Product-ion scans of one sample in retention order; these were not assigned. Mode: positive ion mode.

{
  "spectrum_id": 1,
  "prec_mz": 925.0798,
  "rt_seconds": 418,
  "peaks": [[436.0610, 79], [437.0627, 21], [437.1414, 1], [438.0585, 76], [439.0612, 20], [440.0555, 22], [441.0576, 4], [472.0376, 53], [473.0405, 15], [474.0349, 100], [475.0369, 21], [475.1168, 2], [476.0316, 31], [477.0347, 7], [478.0309, 7], [922.0957, 2], [923.0768, 2], [925.0822, 3]]
}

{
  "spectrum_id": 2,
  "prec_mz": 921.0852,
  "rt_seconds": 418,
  "peaks": [[436.0604, 100], [436.8289, 2], [437.0645, 17], [438.0589, 49], [438.1250, 4], [439.0614, 7], [440.0551, 6], [441.0608, 2], [472.0386, 73], [473.0399, 17], [474.0357, 47], [475.0372, 11], [476.0312, 12], [477.0900, 2], [518.2276, 2], [563.2559, 2], [919.5588, 3], [921.0839, 2]]
}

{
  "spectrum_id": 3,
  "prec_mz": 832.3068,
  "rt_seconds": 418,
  "peaks": [[151.0734, 3], [337.0981, 4], [376.3111, 7], [381.2617, 100], [382.2631, 30], [383.1825, 3], [383.2751, 5], [436.0616, 7], [437.0648, 7], [438.0569, 11], [439.0611, 4], [440.0565, 6], [472.0428, 2], [474.0369, 5], [476.0368, 4]]
}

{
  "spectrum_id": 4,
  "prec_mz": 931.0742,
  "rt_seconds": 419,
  "peaks": [[436.0637, 27], [437.0622, 15], [438.0580, 70], [439.0579, 29], [440.0545, 76], [440.1207, 11], [441.0572, 27], [442.0490, 14], [472.0412, 8], [473.0417, 8], [474.0365, 44], [475.0404, 29], [476.0318, 100], [477.0339, 25], [478.0279, 21], [479.0322, 13], [928.0731, 11], [929.0499, 10]]
}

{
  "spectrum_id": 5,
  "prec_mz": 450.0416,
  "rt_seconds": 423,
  "peaks": [[197.0836, 8], [232.0514, 9], [247.0759, 8], [248.0482, 11], [249.0565, 12], [260.0479, 12], [261.0523, 9], [274.0630, 14], [275.0701, 24], [376.0857, 9], [412.0629, 53], [413.0663, 20], [414.0664, 69], [415.0724, 12], [416.0715, 44], [417.0740, 9], [448.0397, 37], [450.0423, 100]]
}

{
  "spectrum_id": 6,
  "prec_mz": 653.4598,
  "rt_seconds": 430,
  "peaks": [[109.0634, 5], [337.1086, 12], [460.1806, 4], [562.2681, 4], [651.4398, 4], [653.4583, 100]]
}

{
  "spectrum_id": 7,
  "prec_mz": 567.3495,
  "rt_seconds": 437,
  "peaks": [[257.2109, 6], [337.0971, 15], [441.2001, 10], [567.3478, 100]]
}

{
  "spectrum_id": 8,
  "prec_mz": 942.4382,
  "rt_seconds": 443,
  "peaks": [[126.0407, 8], [312.0359, 11], [372.1604, 10], [391.1635, 8], [409.1196, 9], [446.1676, 10], [496.2058, 19], [523.2258, 8], [541.2319, 12], [646.2943, 8], [663.3128, 7], [677.3167, 8], [695.3306, 23], [696.3573, 10], [705.3086, 10], [864.4030, 13], [880.4399, 14], [942.4345, 100]]
}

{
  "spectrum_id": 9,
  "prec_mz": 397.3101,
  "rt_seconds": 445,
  "peaks": [[115.1110, 28], [147.0790, 48], [195.1205, 100], [365.2832, 45], [395.2765, 32]]
}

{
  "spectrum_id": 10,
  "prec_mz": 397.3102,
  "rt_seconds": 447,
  "peaks": [[129.0693, 27], [195.1225, 100], [196.1264, 42], [221.1320, 26], [291.2205, 33], [296.2888, 52], [356.0522, 39], [395.2770, 40]]
}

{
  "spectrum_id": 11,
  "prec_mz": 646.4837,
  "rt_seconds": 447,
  "peaks": [[643.4786, 100], [644.4809, 79], [646.4844, 2]]
}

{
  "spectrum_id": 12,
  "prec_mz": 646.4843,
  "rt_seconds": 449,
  "peaks": [[643.4775, 100], [644.4802, 65], [646.4861, 3]]
}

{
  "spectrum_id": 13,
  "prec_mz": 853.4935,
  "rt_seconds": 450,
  "peaks": [[115.0762, 2], [230.1422, 2], [392.3205, 3], [853.4926, 100]]
}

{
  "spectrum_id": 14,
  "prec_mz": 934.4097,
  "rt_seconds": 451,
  "peaks": [[318.0043, 1], [659.2728, 3], [733.3098, 4], [779.2623, 2], [816.3073, 1], [833.3628, 3], [834.3524, 2], [848.3409, 4], [849.3391, 1], [872.4129, 4], [873.4110, 2], [874.4019, 2], [890.3819, 2], [902.3867, 2], [916.3949, 5], [917.3975, 2], [918.3959, 2], [934.4095, 100]]
}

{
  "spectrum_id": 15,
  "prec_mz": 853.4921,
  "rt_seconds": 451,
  "peaks": [[115.0752, 5], [129.0895, 2], [135.0789, 2], [611.3361, 2], [721.4152, 2], [853.4899, 100]]
}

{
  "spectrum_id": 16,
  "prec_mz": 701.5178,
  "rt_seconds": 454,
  "peaks": [[233.1142, 2], [643.4756, 11], [644.4791, 3], [699.2961, 4], [701.5165, 100]]
}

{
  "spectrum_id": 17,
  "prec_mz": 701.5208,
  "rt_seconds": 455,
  "peaks": [[701.5206, 100]]
}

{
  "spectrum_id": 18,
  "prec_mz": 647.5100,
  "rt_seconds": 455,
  "peaks": [[111.0781, 4], [115.1099, 11], [117.0706, 4], [137.0968, 12], [155.1053, 5], [163.1090, 6], [169.1214, 4], [185.1315, 5], [195.1402, 6], [211.1459, 4], [221.1501, 5], [251.2043, 4], [277.2186, 4], [423.3215, 5], [455.3521, 7], [643.4787, 13], [644.4776, 100], [645.4824, 40]]
}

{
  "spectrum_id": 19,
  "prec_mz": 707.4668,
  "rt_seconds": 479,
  "peaks": [[669.4913, 7], [670.4924, 4], [671.4913, 2], [702.5055, 1], [703.4461, 5], [703.5252, 9], [704.4551, 7], [704.5211, 8], [704.6477, 1], [705.4665, 100], [707.4675, 38]]
}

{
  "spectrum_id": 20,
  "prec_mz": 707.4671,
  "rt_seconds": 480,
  "peaks": [[109.1031, 1], [173.1301, 2], [669.4929, 7], [670.5008, 5], [671.4968, 1], [695.2328, 1], [703.4543, 5], [703.5289, 3], [704.4580, 15], [704.5247, 7], [704.7649, 1], [705.3325, 2], [705.4668, 100], [707.4669, 39]]
}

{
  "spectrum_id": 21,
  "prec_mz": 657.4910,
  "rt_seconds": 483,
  "peaks": [[351.2521, 2], [657.4911, 100]]
}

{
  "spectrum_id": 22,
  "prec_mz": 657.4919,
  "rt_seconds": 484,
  "peaks": [[129.1295, 1], [655.4721, 2], [657.4919, 100]]
}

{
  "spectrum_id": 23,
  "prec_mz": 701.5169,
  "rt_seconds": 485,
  "peaks": [[163.1171, 3], [177.1010, 4], [186.0865, 3], [424.3224, 3], [669.4931, 3], [701.5163, 100]]
}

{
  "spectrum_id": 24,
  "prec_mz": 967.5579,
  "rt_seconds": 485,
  "peaks": [[97.0987, 5], [115.0743, 8], [964.4025, 17], [965.4037, 16], [967.5576, 100]]
}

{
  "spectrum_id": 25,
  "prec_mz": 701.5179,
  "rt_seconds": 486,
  "peaks": [[137.1028, 1], [699.4062, 2], [701.5197, 100]]
}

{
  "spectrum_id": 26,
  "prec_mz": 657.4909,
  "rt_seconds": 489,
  "peaks": [[107.0900, 1], [129.1258, 1], [325.2131, 1], [334.1564, 1], [334.1991, 1], [378.2286, 1], [623.4496, 2], [624.4623, 1], [655.3205, 1], [655.3835, 1], [655.4745, 47], [657.4897, 100]]
}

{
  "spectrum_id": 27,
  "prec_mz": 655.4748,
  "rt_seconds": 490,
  "peaks": [[97.0982, 1], [98.1050, 2], [129.1289, 2], [239.2018, 1], [265.2123, 1], [301.2551, 1], [339.2810, 1], [397.2998, 1], [402.2845, 1], [411.3217, 2], [412.3299, 1], [443.3503, 2], [475.3689, 1], [507.3954, 1], [592.4202, 1], [623.4539, 3], [655.4763, 100]]
}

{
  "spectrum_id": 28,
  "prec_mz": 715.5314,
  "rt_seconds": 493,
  "peaks": [[123.0776, 2], [337.1012, 2], [715.5322, 100]]
}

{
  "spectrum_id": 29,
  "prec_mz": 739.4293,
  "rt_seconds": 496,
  "peaks": [[137.0951, 5], [143.0624, 5], [213.0627, 9], [215.0586, 4], [247.1650, 4], [299.1051, 4], [301.2310, 6], [385.1835, 4], [407.1949, 8], [527.2869, 7], [529.2816, 5], [667.4742, 5], [703.4527, 29], [704.4508, 20], [705.4504, 8], [706.4535, 6], [739.4276, 100]]
}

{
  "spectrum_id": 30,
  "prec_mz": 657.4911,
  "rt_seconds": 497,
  "peaks": [[121.0649, 6], [137.0941, 7], [265.2155, 5], [268.1177, 9], [437.3311, 7], [655.4731, 49], [657.4911, 100]]
}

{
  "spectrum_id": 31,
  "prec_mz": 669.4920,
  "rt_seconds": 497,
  "peaks": [[639.4926, 8], [669.4917, 100]]
}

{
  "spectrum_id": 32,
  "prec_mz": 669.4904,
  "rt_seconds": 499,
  "peaks": [[137.0955, 5], [337.1158, 3], [425.3410, 5], [639.4836, 7], [640.4965, 4], [667.2778, 7], [669.4904, 100]]
}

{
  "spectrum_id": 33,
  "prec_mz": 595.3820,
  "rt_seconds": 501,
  "peaks": [[149.0570, 8], [469.2365, 6], [593.3864, 5], [595.3821, 100]]
}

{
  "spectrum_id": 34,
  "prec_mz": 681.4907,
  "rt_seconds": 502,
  "peaks": [[391.2152, 5], [399.2825, 5], [650.4641, 6], [681.4901, 100]]
}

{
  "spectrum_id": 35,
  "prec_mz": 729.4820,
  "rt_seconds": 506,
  "peaks": [[121.0733, 4], [186.0902, 5], [214.0886, 10], [232.0939, 7], [273.0258, 18], [325.2175, 6], [337.1048, 24], [338.1028, 8], [339.2880, 20], [340.3022, 6], [399.2198, 5], [411.3016, 7], [413.1845, 62], [414.1878, 16], [727.5304, 100]]
}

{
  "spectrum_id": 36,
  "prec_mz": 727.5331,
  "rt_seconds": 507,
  "peaks": [[121.0630, 4], [135.0457, 4], [232.1008, 5], [273.0301, 5], [337.1037, 10], [338.1145, 3], [339.2859, 11], [340.2918, 4], [399.2194, 3], [411.1994, 5], [411.2822, 2], [413.1862, 13], [414.1872, 4], [450.3474, 4], [697.5274, 11], [698.5253, 3], [725.4194, 3], [727.5341, 100]]
}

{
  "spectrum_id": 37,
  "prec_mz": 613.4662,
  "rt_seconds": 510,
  "peaks": [[611.2811, 2], [611.3485, 2], [613.4667, 100]]
}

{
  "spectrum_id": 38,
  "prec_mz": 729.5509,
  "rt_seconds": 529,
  "peaks": [[729.5522, 100], [729.6846, 1]]
}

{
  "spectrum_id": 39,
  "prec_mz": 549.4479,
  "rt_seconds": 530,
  "peaks": [[265.2529, 5], [477.2662, 4], [503.2414, 6], [547.2776, 4], [547.4299, 9], [549.4484, 100]]
}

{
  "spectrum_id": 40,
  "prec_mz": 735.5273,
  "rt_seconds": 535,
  "peaks": [[143.1420, 2], [157.0690, 2], [200.1072, 1], [201.1074, 2], [275.2045, 2], [382.2462, 11], [382.7518, 3], [383.2448, 6], [383.7443, 2], [384.2444, 2], [531.2317, 2], [559.2321, 1], [591.2573, 5], [593.2750, 2], [730.5554, 8], [731.5554, 100], [732.5581, 66], [733.5612, 18]]
}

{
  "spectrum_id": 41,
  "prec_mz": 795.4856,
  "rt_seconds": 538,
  "peaks": [[341.2634, 5], [729.5516, 31], [730.5484, 18], [731.5658, 5], [795.4871, 100]]
}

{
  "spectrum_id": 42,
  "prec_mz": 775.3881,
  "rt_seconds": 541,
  "peaks": [[105.0716, 9], [130.0949, 5], [137.0942, 10], [143.0472, 8], [200.1646, 10], [215.1281, 8], [248.0236, 10], [341.2619, 6], [563.2408, 11], [737.4102, 85], [737.5296, 9], [738.4133, 41], [739.4079, 58], [740.4161, 36], [741.4146, 11], [756.4944, 7], [773.3912, 86], [775.3878, 100]]
}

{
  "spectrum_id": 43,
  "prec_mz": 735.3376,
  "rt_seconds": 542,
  "peaks": [[486.2026, 5], [515.2464, 6], [531.2422, 14], [532.2394, 9], [559.2299, 9], [591.2598, 31], [592.2639, 10], [593.2671, 5], [671.5088, 7], [729.5457, 5], [730.5445, 12], [731.4879, 11], [731.5529, 100], [732.4946, 6], [732.5591, 66], [733.4780, 12], [733.5594, 12], [735.3395, 26]]
}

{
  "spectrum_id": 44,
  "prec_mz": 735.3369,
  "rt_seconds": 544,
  "peaks": [[485.2445, 3], [486.2089, 4], [503.2416, 3], [531.2407, 9], [532.2450, 3], [533.2567, 3], [559.2352, 10], [591.2590, 30], [592.2625, 5], [593.2610, 4], [717.3292, 4], [730.5471, 5], [731.5543, 100], [732.5564, 46], [732.6815, 3], [733.4763, 7], [733.5587, 18], [735.3405, 21]]
}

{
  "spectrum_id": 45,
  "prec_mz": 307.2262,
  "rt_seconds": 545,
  "peaks": [[111.1194, 31], [114.0909, 20], [123.1141, 21], [125.1306, 21], [139.1132, 28], [142.1261, 22], [149.1341, 16], [156.1348, 15], [163.1487, 14], [184.1659, 19], [195.1772, 13], [198.1801, 24], [209.1891, 15], [226.2167, 19], [240.2322, 20], [275.2712, 61], [291.2728, 18], [293.2837, 100]]
}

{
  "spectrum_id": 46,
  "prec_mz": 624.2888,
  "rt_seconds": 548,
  "peaks": [[422.2492, 11], [460.2239, 11], [476.2161, 13], [477.2229, 11], [486.2045, 11], [499.2144, 11], [503.2382, 15], [504.2470, 12], [535.2674, 24], [540.0034, 14], [545.2538, 53], [546.2587, 37], [564.2708, 13], [573.2485, 44], [574.2552, 19], [605.2784, 19], [622.0281, 36], [624.2885, 100]]
}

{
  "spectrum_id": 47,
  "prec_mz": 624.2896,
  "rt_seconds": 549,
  "peaks": [[421.2383, 11], [422.2449, 10], [477.2284, 9], [503.2433, 16], [504.2439, 9], [535.2701, 21], [536.2718, 10], [545.2536, 64], [546.2567, 35], [563.2628, 9], [564.2753, 17], [565.2742, 9], [573.2487, 30], [574.2524, 14], [605.2724, 19], [606.2799, 10], [622.0315, 11], [624.2906, 100]]
}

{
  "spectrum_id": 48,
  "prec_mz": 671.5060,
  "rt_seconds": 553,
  "peaks": [[137.0952, 5], [143.1452, 8], [275.1969, 9], [276.2023, 6], [315.1913, 13], [671.5046, 100]]
}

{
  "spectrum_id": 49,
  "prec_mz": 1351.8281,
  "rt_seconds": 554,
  "peaks": [[645.2677, 40], [646.2696, 17], [647.2748, 10], [729.2691, 1], [729.3222, 2], [729.5488, 100], [730.5501, 57], [731.5502, 11], [732.5518, 3]]
}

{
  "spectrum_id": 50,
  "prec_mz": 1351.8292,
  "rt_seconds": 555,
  "peaks": [[623.2755, 2], [645.2692, 45], [646.2705, 17], [647.2698, 8], [703.2894, 1], [729.5499, 100], [730.5524, 39], [730.8885, 1], [731.4717, 1], [731.5555, 12], [732.5592, 2]]
}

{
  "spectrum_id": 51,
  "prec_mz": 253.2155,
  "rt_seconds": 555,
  "peaks": [[172.0968, 100], [173.0993, 17], [194.0836, 10], [238.2565, 10]]
}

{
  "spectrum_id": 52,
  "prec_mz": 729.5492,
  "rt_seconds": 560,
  "peaks": [[221.1567, 1], [293.2119, 1], [339.1914, 1], [516.4059, 1], [697.5261, 1], [698.5193, 1], [727.4707, 1], [729.5491, 100]]
}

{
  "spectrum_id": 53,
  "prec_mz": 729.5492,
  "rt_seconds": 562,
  "peaks": [[143.1438, 2], [301.2148, 1], [339.1877, 1], [729.5483, 100]]
}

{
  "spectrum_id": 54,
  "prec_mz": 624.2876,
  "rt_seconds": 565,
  "peaks": [[458.2404, 18], [460.2235, 18], [475.9925, 20], [476.2202, 24], [485.2295, 28], [503.2520, 22], [531.2342, 14], [535.2682, 20], [540.0082, 20], [545.2526, 100], [546.2599, 64], [547.2545, 18], [573.2484, 37], [574.2531, 17], [605.2761, 35], [606.2763, 30], [622.0312, 94], [624.2911, 98]]
}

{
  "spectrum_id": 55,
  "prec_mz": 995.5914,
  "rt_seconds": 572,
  "peaks": [[109.0685, 2], [129.0547, 2], [215.1252, 4], [991.6157, 3], [995.5920, 100]]
}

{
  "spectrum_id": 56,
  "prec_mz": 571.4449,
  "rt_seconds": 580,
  "peaks": [[179.1750, 7], [267.2694, 38], [268.2730, 9], [285.2785, 31], [286.2789, 11], [303.2932, 7], [495.4146, 5], [535.4724, 7], [539.4603, 5], [569.4259, 11], [571.4453, 100]]
}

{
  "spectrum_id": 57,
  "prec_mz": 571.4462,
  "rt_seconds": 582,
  "peaks": [[163.1463, 11], [249.2578, 7], [267.2668, 22], [268.2745, 8], [285.2776, 25], [286.2806, 9], [291.1182, 4], [303.2901, 6], [535.4633, 9], [536.4767, 7], [569.4238, 14], [571.4467, 100]]
}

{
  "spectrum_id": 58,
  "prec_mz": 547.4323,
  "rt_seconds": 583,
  "peaks": [[95.0862, 5], [237.0435, 13], [239.0464, 11], [248.1202, 6], [441.4448, 9], [442.4431, 9], [493.4249, 9], [505.3689, 16], [507.3635, 12], [513.4410, 11], [545.3788, 7], [547.4332, 100]]
}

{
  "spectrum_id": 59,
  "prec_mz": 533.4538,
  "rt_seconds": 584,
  "peaks": [[532.4321, 1], [533.3365, 2], [533.4523, 100]]
}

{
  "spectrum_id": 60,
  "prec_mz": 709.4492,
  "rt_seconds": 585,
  "peaks": [[158.9996, 7], [216.1389, 37], [217.1445, 9], [218.1405, 26], [219.1397, 10], [400.2370, 10], [493.3123, 100], [494.3164, 23], [495.3209, 13], [519.3311, 51], [520.3338, 26], [707.4708, 13], [709.4503, 98]]
}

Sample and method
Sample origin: Cyanobacteria
Instrument: maXis
Title: Cyanobacteria Plate 32 33 34
